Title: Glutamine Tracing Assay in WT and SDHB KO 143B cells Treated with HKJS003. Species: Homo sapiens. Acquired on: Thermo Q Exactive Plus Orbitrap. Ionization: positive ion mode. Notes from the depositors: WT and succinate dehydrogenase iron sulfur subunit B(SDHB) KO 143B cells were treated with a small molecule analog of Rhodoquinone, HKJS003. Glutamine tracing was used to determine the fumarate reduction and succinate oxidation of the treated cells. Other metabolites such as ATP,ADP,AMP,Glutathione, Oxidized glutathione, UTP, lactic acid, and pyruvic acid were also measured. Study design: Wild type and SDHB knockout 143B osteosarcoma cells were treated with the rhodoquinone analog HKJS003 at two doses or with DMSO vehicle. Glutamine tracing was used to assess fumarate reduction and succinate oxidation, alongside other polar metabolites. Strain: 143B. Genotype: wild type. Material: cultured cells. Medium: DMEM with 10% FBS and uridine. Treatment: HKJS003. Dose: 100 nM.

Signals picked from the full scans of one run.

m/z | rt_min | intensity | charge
98.097 | 0.07 | 2.7e5 | -
83.086 | 0.07 | 8.2e4 | -
72.081 | 0.10 | 4.3e5 | -
100.113 | 0.10 | 3.9e5 | -
128.144 | 0.10 | 2.2e5 | -
126.128 | 0.10 | 1.7e5 | -
112.112 | 0.10 | 9.9e4 | -
95.086 | 0.10 | 7.3e4 | -
180.175 | 0.10 | 4.6e4 | -
166.159 | 0.10 | 3.5e4 | -
164.144 | 0.10 | 3.2e4 | -
192.122 | 0.20 | 2.6e4 | -
118.091 | 0.22 | 4.4e4 | -
90.092 | 0.24 | 4.6e5 | -
155.107 | 0.29 | 2.0e4 | -
138.055 | 0.32 | 2.5e4 | -
161.096 | 0.32 | 2.3e4 | -
172.147 | 0.32 | 2.1e4 | -
79.022 | 0.32 | 2.0e4 | -
118.091 | 0.34 | 3.4e4 | -
137.082 | 0.37 | 2.8e4 | -
248.237 | 0.37 | 2.6e4 | -
129.139 | 0.37 | 2.4e4 | -
209.165 | 0.37 | 2.4e4 | -
132.081 | 0.37 | 2.3e4 | -
198.149 | 0.37 | 2.3e4 | -
193.095 | 0.37 | 2.2e4 | -
130.154 | 0.39 | 8.5e4 | -
180.067 | 0.39 | 2.7e4 | -
150.113 | 0.39 | 2.1e4 | -
105.045 | 0.41 | 7.9e4 | -
130.166 | 0.41 | 4.6e4 | -
230.175 | 0.41 | 2.2e4 | -
304.176 | 0.41 | 2.1e4 | -
167.082 | 0.44 | 2.5e4 | -
185.118 | 0.44 | 2.5e4 | -
220.206 | 0.44 | 2.4e4 | -
139.988 | 0.44 | 2.4e4 | -
149.096 | 0.44 | 2.2e4 | -
204.088 | 0.44 | 2.1e4 | -
